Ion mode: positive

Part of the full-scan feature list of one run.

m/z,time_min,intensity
539.118,2.32,2.3e1
113.964,2.33,4.6e1
286.143,2.33,2.6e1
283.127,2.34,7.0e1
141.960,2.35,3.6e1
215.142,2.38,3.0e1
297.105,2.38,2.2e1
130.967,2.38,4.0e1
271.071,2.38,2.7e1
113.962,2.39,4.7e1
215.138,2.39,2.7e1
128.951,2.40,3.9e1
328.193,2.42,3.1e1
321.090,2.43,4.8e1
179.047,2.43,3.3e1
169.051,2.44,2.6e1
169.046,2.45,2.8e1
138.054,2.45,2.2e1
281.109,2.46,2.3e1
247.127,2.47,9.6e1
116.070,2.50,3.0e1
141.959,2.51,3.9e1
219.968,2.51,3.6e1
171.023,2.53,2.5e1
149.056,2.55,4.2e1
103.052,2.55,3.0e1
338.097,2.56,6.3e1
107.050,2.56,2.1e1
745.358,2.58,3.8e1
128.954,2.58,3.6e1
137.059,2.59,7.0e1
379.152,2.59,6.8e1
344.082,2.60,3.8e1
395.130,2.60,2.8e1
311.124,2.60,4.8e1
745.372,2.61,5.3e1
452.164,2.61,4.1e1
317.182,2.63,3.8e1
369.995,2.65,4.8e1
155.033,2.65,3.5e1
169.049,2.65,3.3e1
384.004,2.65,2.3e1
203.137,2.66,8.1e1
123.042,2.66,2.7e1
371.000,2.66,2.4e1
217.101,2.67,5.5e1
261.040,2.67,3.1e1
165.052,2.68,4.8e1
123.044,2.69,2.9e1
202.104,2.71,5.8e1
221.122,2.71,8.6e1
422.157,2.71,8.6e1
173.126,2.74,4.6e1
201.123,2.74,3.0e1
132.102,2.74,2.3e1
279.134,2.76,4.9e1
246.146,2.77,4.3e1
242.145,2.78,3.8e1
128.953,2.78,3.3e1
159.029,2.79,4.7e1
331.000,2.79,4.5e1
128.950,2.79,4.2e1
130.965,2.82,4.3e1
254.084,2.85,2.3e1
132.101,2.87,3.0e1
189.122,2.88,5.3e1
377.143,2.88,2.5e1
235.142,2.90,7.2e1
347.192,2.90,2.8e1
363.159,2.91,9.1e1
335.103,2.93,3.8e1
243.133,2.93,7.6e1
342.207,2.93,5.1e1
350.061,2.93,4.1e1
168.066,2.94,2.9e1
318.168,2.95,2.4e1
130.968,2.96,4.8e1
332.220,2.97,3.0e1
128.953,3.00,3.6e1
700.155,3.06,3.5e1
916.225,3.07,2.1e1
253.115,3.10,7.5e1
229.152,3.11,8.4e1
757.159,3.11,5.3e1
379.128,3.12,2.4e1
157.083,3.13,2.7e1
886.204,3.15,3.6e1
700.151,3.15,9.7e1
192.065,3.20,2.6e1
303.146,3.20,2.4e1
249.069,3.22,4.5e1
207.061,3.22,4.3e1
427.065,3.22,2.5e1
111.019,3.22,2.4e1
411.085,3.23,8.5e1
353.080,3.23,6.2e1
165.054,3.23,2.6e1
231.061,3.23,2.4e1
267.132,3.24,5.1e1
237.121,3.25,5.6e1
